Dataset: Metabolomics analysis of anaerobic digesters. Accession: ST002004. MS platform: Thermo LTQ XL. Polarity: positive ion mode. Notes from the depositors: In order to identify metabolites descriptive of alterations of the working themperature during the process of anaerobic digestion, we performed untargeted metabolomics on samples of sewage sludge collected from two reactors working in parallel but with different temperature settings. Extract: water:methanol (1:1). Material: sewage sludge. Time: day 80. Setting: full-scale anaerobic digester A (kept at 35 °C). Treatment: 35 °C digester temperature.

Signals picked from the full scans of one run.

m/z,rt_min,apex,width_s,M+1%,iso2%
326.067,12.14,6.6e4,28,-,-
288.117,12.14,3.7e4,29,-,-
286.121,12.14,3.7e4,25,-,-
106.971,12.14,2.5e4,5,-,-
289.114,12.14,1.7e4,12,-,-
178.924,12.14,1.2e4,11,-,-
173.078,12.14,1.2e4,9,-,-
186.991,12.14,8.7e3,12,-,-
76.503,12.14,8.7e3,15,-,-
611.354,12.14,8.3e3,7,-,-
165.109,12.16,4.8e4,11,-,-
308.086,12.16,1.9e4,13,-,-
201.026,12.16,1.4e4,25,-,-
551.354,12.16,1.2e4,42,-,-
464.305,12.16,1.2e4,7,-,-
193.143,12.16,7.7e3,6,-,-
382.028,12.17,2.9e4,43,-,-
289.112,12.17,1.7e4,38,-,-
362.025,12.17,1.5e4,34,-,-
341.023,12.17,1.3e4,19,-,-
308.088,12.18,1.9e4,11,-,-
611.172,12.18,1.4e4,18,-,-
326.067,12.20,6.4e4,27,-,-
268.103,12.20,3.3e4,25,-,-
601.188,12.20,2.1e4,18,41,-
260.927,12.20,1.1e4,17,-,-
194.570,12.20,1.1e4,5,-,-
283.070,12.20,8.9e3,7,-,-
165.113,12.21,6.6e4,21,-,-
458.635,12.21,3.4e4,11,52,-
451.150,12.21,2.8e4,31,-,-
286.127,12.21,1.4e4,5,-,-
593.201,12.23,1.6e5,105,23,-
96.921,12.23,5.2e4,26,-,-
471.353,12.23,1.8e4,12,-,-
508.331,12.23,1.4e4,11,-,-
285.973,12.23,8.4e3,11,-,-
288.109,12.24,1.6e5,114,-,-
80.947,12.26,3.8e4,16,-,-
428.055,12.26,1.8e4,11,-,-
351.001,12.26,1.8e4,9,-,-
121.974,12.26,1.2e4,14,-,-
82.026,12.27,2.3e4,14,-,-
305.157,12.27,8.4e3,10,-,-
200.023,12.29,2.9e5,46,-,-
64.008,12.29,1.4e4,15,-,-
601.688,12.29,1.2e4,19,-,-
105.007,12.29,7.8e3,19,-,-
165.109,12.30,4.7e4,9,-,-
193.143,12.30,1.6e4,7,-,-
187.998,12.30,1.4e4,8,-,-
375.250,12.30,1.3e4,27,-,-
414.321,12.30,9.3e3,11,-,-
270.001,12.30,7.7e3,7,-,-
158.996,12.32,3.9e4,19,-,-
610.179,12.32,1.5e4,15,-,-
459.634,12.32,1.5e4,6,-,-
78.955,12.32,1.5e4,32,-,-
222.152,12.32,1.5e4,18,-,-
83.060,12.32,1.0e4,12,-,-
151.096,12.32,8.8e3,12,-,-
308.089,12.33,2.5e4,15,-,-
386.072,12.33,1.8e4,58,-,-
256.973,12.33,1.1e4,13,-,-
88.075,12.35,7.4e4,41,-,-
286.092,12.35,8.3e3,10,-,-
345.170,12.36,3.0e4,45,-,-
697.522,12.36,1.9e4,15,64,-
719.506,12.36,8.5e3,5,-,-
80.948,12.39,3.2e4,24,-,-
81.987,12.41,5.7e4,11,-,-
384.025,12.42,1.4e4,26,-,-
593.702,12.42,1.2e4,36,-,-
122.945,12.42,9.8e3,13,-,-
124.094,12.42,9.3e3,5,-,-
450.648,12.44,5.7e4,42,23,-
288.117,12.44,2.5e4,11,-,-
193.143,12.44,9.3e3,18,-,-
286.107,12.45,3.9e4,35,-,-
458.635,12.45,3.7e4,11,-,-
384.081,12.45,1.5e4,46,-,-
370.295,12.45,1.5e4,10,-,-
366.975,12.45,1.4e4,11,-,-
458.347,12.45,1.1e4,4,-,-
344.166,12.46,2.9e5,42,-,-
286.120,12.46,4.7e4,44,-,-
164.106,12.46,3.2e4,23,-,-
324.076,12.46,2.6e4,20,-,-
594.204,12.46,2.5e4,26,-,-
206.046,12.46,1.0e4,14,-,-
449.216,12.48,2.9e4,33,-,-
158.912,12.48,9.5e3,10,-,-
326.067,12.51,6.2e4,18,-,-
459.136,12.51,1.6e4,20,-,-
121.969,12.51,1.1e4,21,-,-
165.109,12.52,6.4e4,8,10,-
286.122,12.52,2.6e4,16,-,-
98.918,12.52,1.7e4,34,-,-
214.083,12.52,1.5e4,30,-,-
391.284,12.52,1.2e4,20,-,-
178.125,12.54,4.7e4,20,-,-
463.302,12.54,4.4e4,97,-,-
308.100,12.54,3.9e4,8,-,-
364.091,12.54,3.3e4,69,-,-
204.141,12.54,2.6e4,11,-,-
360.958,12.54,2.3e4,32,-,-
346.163,12.54,2.3e4,14,-,-
286.096,12.54,1.4e4,9,-,-
286.106,12.55,4.6e4,18,-,-
104.994,12.55,2.2e4,7,-,-
473.340,12.55,1.6e4,9,-,-
325.073,12.60,9.6e4,59,-,-
82.945,12.60,1.2e4,23,-,-
80.993,12.60,1.1e4,6,-,-
269.099,12.61,1.2e4,24,-,-
480.280,12.61,7.6e3,9,-,-
402.046,12.63,1.3e4,55,-,-
464.306,12.63,1.1e4,29,-,-
81.987,12.64,6.3e4,23,-,-
384.025,12.64,1.3e4,9,-,-
219.097,12.64,8.1e3,8,-,-
286.123,12.66,3.6e4,16,-,-
331.080,12.66,1.2e4,15,-,-
117.113,12.66,1.1e4,39,-,-
220.941,12.66,8.8e3,12,-,-
286.108,12.67,4.5e4,19,-,-
136.940,12.69,3.2e5,30,-,-
270.094,12.69,8.4e3,5,-,-
165.109,12.70,8.8e4,11,8,-
96.921,12.70,4.2e4,12,-,-
212.086,12.70,3.4e4,91,-,-
118.086,12.70,2.9e4,37,-,-
112.895,12.70,2.1e4,14,-,-
289.112,12.70,1.3e4,16,-,-
601.189,12.70,1.1e4,6,-,-
287.116,12.72,2.8e5,114,-,-
326.068,12.72,7.3e4,30,-,-
419.276,12.72,5.0e4,32,-,-
170.128,12.72,3.3e4,82,-,-
414.321,12.72,1.5e4,53,-,-
502.373,12.72,1.1e4,17,-,-
375.250,12.72,9.7e3,23,-,-
286.254,12.72,9.0e3,33,-,-
611.171,12.72,8.3e3,12,-,-
153.063,12.72,8.2e3,5,-,-
101.070,12.73,3.2e4,32,-,-
82.026,12.73,2.9e4,7,-,-
324.063,12.73,2.4e4,5,-,-
217.104,12.73,1.3e4,25,-,-
310.099,12.73,1.1e4,20,-,-
285.973,12.73,1.0e4,35,-,-
194.567,12.73,9.1e3,29,-,-
277.061,12.73,7.9e3,5,-,-
368.052,12.73,7.8e3,6,-,-
308.102,12.75,2.1e4,6,-,-
241.049,12.75,8.2e3,7,-,-
158.912,12.77,1.1e4,15,-,-
289.113,12.80,1.8e4,17,-,-
459.137,12.82,1.5e4,12,-,-
204.015,12.82,1.0e4,7,-,-
64.017,12.83,1.2e4,21,-,-
594.204,12.86,1.8e4,23,-,-
286.098,12.86,1.5e4,23,-,-
606.134,12.86,1.2e4,9,-,-
114.091,12.88,9.2e3,8,-,-
308.087,12.89,1.2e4,7,-,-
308.102,12.91,2.1e4,8,-,-
455.347,12.91,1.3e4,20,-,-
324.062,12.91,1.1e4,7,-,-
286.107,12.92,3.5e4,21,-,-
286.127,12.92,1.2e4,12,-,-
480.279,12.92,8.6e3,15,-,-
164.106,12.94,4.0e4,18,-,-
268.103,12.94,2.8e4,28,-,-
80.947,12.94,2.0e4,14,-,-
242.087,12.94,1.7e4,22,-,-
466.623,12.94,1.6e4,8,-,-
406.072,12.94,1.5e4,34,-,-
206.046,12.94,1.0e4,28,-,-
165.109,12.95,9.6e4,8,-,-
610.179,12.95,9.5e3,9,-,-
101.070,12.98,5.0e4,7,-,-
341.023,12.98,1.2e4,4,-,-
112.895,13.00,2.0e4,19,-,-
370.295,13.00,1.1e4,11,-,-
345.170,13.01,1.6e4,22,-,-
77.071,13.03,2.0e4,14,-,-
166.114,13.03,1.4e4,11,-,-
268.097,13.04,3.7e4,8,30,-
193.143,13.04,9.3e3,33,-,-
286.097,13.06,1.2e4,12,-,-
80.993,13.07,1.7e4,16,-,-
464.305,13.07,1.3e4,31,-,-
61.047,13.07,1.1e4,17,-,-
114.091,13.07,8.6e3,5,-,-
451.150,13.07,7.9e3,4,-,-
81.987,13.09,6.5e4,21,-,-
138.938,13.09,3.7e4,51,-,-
96.922,13.09,2.7e4,9,-,-
82.026,13.09,1.9e4,13,-,-
136.940,13.10,2.9e5,15,-,-
112.895,13.10,2.5e4,16,-,-
308.089,13.10,1.5e4,6,-,-
123.091,13.12,2.5e5,36,-,-
176.139,13.12,2.9e4,68,-,-
158.986,13.12,1.0e4,11,-,-
117.113,13.12,1.0e4,28,-,-
153.089,13.12,8.6e3,4,-,-
144.981,13.13,1.2e4,17,-,-
165.109,13.14,1.3e5,13,-,-
114.091,13.14,1.5e4,12,-,-
551.354,13.14,1.0e4,20,-,-
131.162,13.14,7.8e3,10,-,-
325.072,13.16,5.5e4,4,-,-
306.263,13.16,8.2e3,16,-,-
311.095,13.17,1.3e4,29,-,-
217.104,13.17,1.2e4,27,-,-
289.113,13.19,1.6e4,20,-,-
158.912,13.19,7.9e3,8,-,-
124.094,13.20,1.9e4,5,-,-
98.975,13.20,1.2e4,9,-,-
354.941,13.20,8.2e3,8,-,-
155.154,13.22,8.3e3,12,-,-
199.180,13.22,8.0e3,8,-,-
81.987,13.23,5.4e4,8,-,-
192.141,13.25,1.1e5,103,-,-
286.123,13.25,2.5e4,15,-,-
480.280,13.25,1.3e4,27,-,-
286.129,13.25,9.3e3,6,-,-
146.099,13.25,9.3e3,12,-,-
165.109,13.26,1.5e5,5,-,-
325.072,13.26,5.6e4,13,-,-
118.086,13.26,4.6e4,33,-,-
326.067,13.26,4.5e4,26,-,-
286.121,13.26,3.0e4,34,-,-
79.990,13.26,1.5e4,4,-,-
420.280,13.26,1.1e4,30,-,-
390.098,13.28,9.2e3,7,-,-
96.921,13.29,3.5e4,13,-,-
98.918,13.29,1.4e4,14,-,-
240.015,13.29,1.1e4,24,-,-
153.090,13.29,9.2e3,12,-,-
178.125,13.31,5.1e4,42,-,-
391.284,13.31,1.0e4,25,-,-
309.098,13.32,4.4e4,18,-,-
164.140,13.32,1.2e4,10,-,-
64.017,13.32,1.1e4,7,-,-
146.095,13.34,7.8e3,4,-,-
59.061,13.35,1.3e4,8,-,-
286.129,13.35,1.1e4,8,-,-
261.130,13.35,9.7e3,25,-,-
60.057,13.35,9.5e3,12,-,-
214.083,13.35,9.0e3,6,-,-
112.895,13.37,2.6e4,28,-,-
74.096,13.38,1.7e5,44,-,-
136.940,13.40,2.7e5,16,-,-
130.158,13.40,1.1e5,113,-,-
420.280,13.40,1.2e4,17,-,-
165.109,13.41,1.8e5,10,-,-
507.328,13.41,3.1e4,62,32,-
193.142,13.41,1.0e4,12,-,-
164.079,13.43,1.5e4,41,-,-
284.084,13.43,1.4e4,35,-,-
286.098,13.43,1.2e4,17,-,-
375.250,13.43,1.2e4,11,-,-
330.078,13.43,1.0e4,11,-,-
305.156,13.43,9.2e3,16,-,-
158.984,13.43,8.9e3,15,-,-
77.071,13.44,1.7e4,24,-,-
370.294,13.44,1.2e4,5,-,-
114.091,13.44,1.1e4,15,-,-
114.892,13.44,1.1e4,22,-,-
366.054,13.44,9.3e3,7,-,-
458.635,13.44,8.9e3,9,-,-
193.144,13.44,8.0e3,12,-,-
269.100,13.44,7.7e3,15,-,-
105.042,13.46,5.5e4,25,-,-
199.180,13.46,1.0e4,12,-,-
104.992,13.47,4.1e5,9,-,-
101.071,13.47,5.3e4,60,-,-
82.026,13.47,1.7e4,20,-,-
123.091,13.49,3.7e5,22,-,-
81.987,13.50,4.7e4,18,-,-
268.096,13.50,2.5e4,13,-,-
325.072,13.52,4.7e4,10,-,-
140.001,13.53,1.5e5,25,-,-
96.922,13.53,2.5e4,5,-,-
112.896,13.53,2.4e4,7,-,-
79.990,13.53,1.9e4,4,-,-
98.918,13.55,1.1e4,12,-,-
59.062,13.55,1.0e4,12,-,-
207.158,13.55,9.1e3,18,-,-
98.000,13.55,7.8e3,8,-,-
325.073,13.56,4.0e4,5,-,-
178.125,13.58,4.6e4,27,-,-
286.107,13.58,2.2e4,15,-,-
165.013,13.59,1.9e4,16,-,-
524.305,13.59,1.1e4,9,-,-
131.117,13.62,1.1e5,14,-,-
98.975,13.62,4.5e4,8,-,-
324.061,13.62,1.1e4,21,-,-
480.279,13.62,9.9e3,4,-,-
240.999,13.63,1.3e5,46,-,-
222.005,13.63,1.0e5,35,-,-
200.018,13.63,4.5e4,12,-,-
185.021,13.63,1.3e4,10,-,-
164.099,13.63,1.2e4,29,-,-
330.897,13.63,1.0e4,5,-,-
158.012,13.65,2.5e5,46,6,-
240.015,13.65,2.0e4,16,-,-
436.944,13.65,1.6e4,22,-,-
146.099,13.65,1.2e4,30,-,-
320.978,13.65,1.1e4,15,-,-
298.994,13.66,2.0e4,16,-,-
197.955,13.66,1.4e4,30,-,-
159.999,13.66,1.3e4,34,-,-
164.140,13.66,1.3e4,23,-,-
180.978,13.68,3.4e5,42,-,-
81.987,13.68,5.9e4,41,-,-
241.528,13.68,2.3e4,9,-,-
143.994,13.68,1.2e4,7,-,-
197.960,13.68,1.0e4,16,-,-
131.162,13.68,7.8e3,10,-,-
278.955,13.69,7.2e4,48,-,-
98.975,13.69,3.1e4,4,-,-
356.472,13.69,1.9e4,6,-,-
420.970,13.69,1.6e4,22,-,-
177.007,13.69,1.2e4,10,-,-
124.086,13.69,1.1e4,26,-,-
301.984,13.69,1.0e4,12,-,-
398.987,13.69,9.0e3,6,-,-
221.022,13.69,7.8e3,12,-,-
164.118,13.71,2.0e4,11,-,-
223.010,13.71,1.1e4,14,-,-
338.967,13.72,1.1e5,41,-,-
200.027,13.72,4.3e4,20,-,-
141.005,13.72,2.9e4,13,-,-
81.520,13.72,1.8e4,17,-,-
288.117,13.72,1.4e4,32,-,-
90.525,13.72,1.3e4,7,-,-
277.477,13.72,1.3e4,13,-,-
282.013,13.72,1.2e4,9,-,-
199.941,13.72,9.1e3,31,-,-
280.953,13.72,8.3e3,8,-,-
183.047,13.74,3.9e4,17,-,-
104.107,13.74,2.8e4,11,-,-
158.983,13.74,1.3e4,17,-,-
158.002,13.74,8.5e3,11,-,-
102.033,13.75,9.8e3,9,-,-
200.013,13.77,1.5e4,6,-,-
455.347,13.77,1.3e4,64,-,-
200.105,13.77,1.1e4,37,-,-
98.000,13.77,1.0e4,8,-,-
305.087,13.78,1.4e4,12,-,-
217.104,13.78,1.0e4,12,-,-
360.959,13.78,9.0e3,16,-,-
316.001,13.80,3.3e4,14,-,-
139.987,13.80,1.3e4,18,-,-
200.043,13.80,1.2e4,14,-,-
164.097,13.80,1.1e4,24,-,-
384.082,13.81,3.9e4,43,-,-
240.015,13.81,2.5e4,12,-,-
309.098,13.81,1.8e4,25,-,-
77.071,13.81,1.8e4,22,-,-
256.951,13.81,1.6e4,19,-,-
339.971,13.81,1.3e4,15,-,-
143.994,13.81,1.1e4,11,-,-
90.525,13.83,1.2e4,6,-,-
282.013,13.83,9.6e3,7,-,-
98.975,13.84,2.8e4,17,-,-
192.052,13.84,1.1e4,12,-,-
320.094,13.84,1.0e4,13,-,-
139.993,13.84,9.2e3,16,-,-
165.109,13.86,2.6e5,22,5,-
200.018,13.86,3.5e4,13,-,-
139.999,13.86,1.2e4,18,-,-
307.488,13.89,1.5e4,20,-,-
223.010,13.89,1.4e4,15,-,-
181.981,13.89,1.4e4,28,-,-
391.284,13.89,1.3e4,62,-,-
261.130,13.89,1.1e4,19,-,-
261.047,13.89,1.0e4,26,-,-
196.954,13.89,9.4e3,11,-,-
287.116,13.90,1.0e5,28,-,-
146.094,13.90,2.0e4,23,-,-
257.968,13.90,1.2e4,12,-,-
243.287,13.92,1.1e4,11,-,-
192.544,13.92,9.7e3,8,-,-
165.109,13.93,2.3e5,5,-,-
118.086,13.93,3.1e4,32,-,-
117.113,13.93,1.3e4,23,-,-
200.014,13.93,1.1e4,7,-,-
277.477,13.93,1.1e4,4,-,-
123.091,13.95,3.3e5,19,-,-
286.122,13.95,1.5e4,15,-,-
212.086,13.95,1.4e4,15,-,-
164.119,13.95,1.1e4,13,-,-
480.279,13.95,1.0e4,19,-,-
301.983,13.95,9.8e3,5,-,-
164.099,14.00,1.3e4,5,-,-
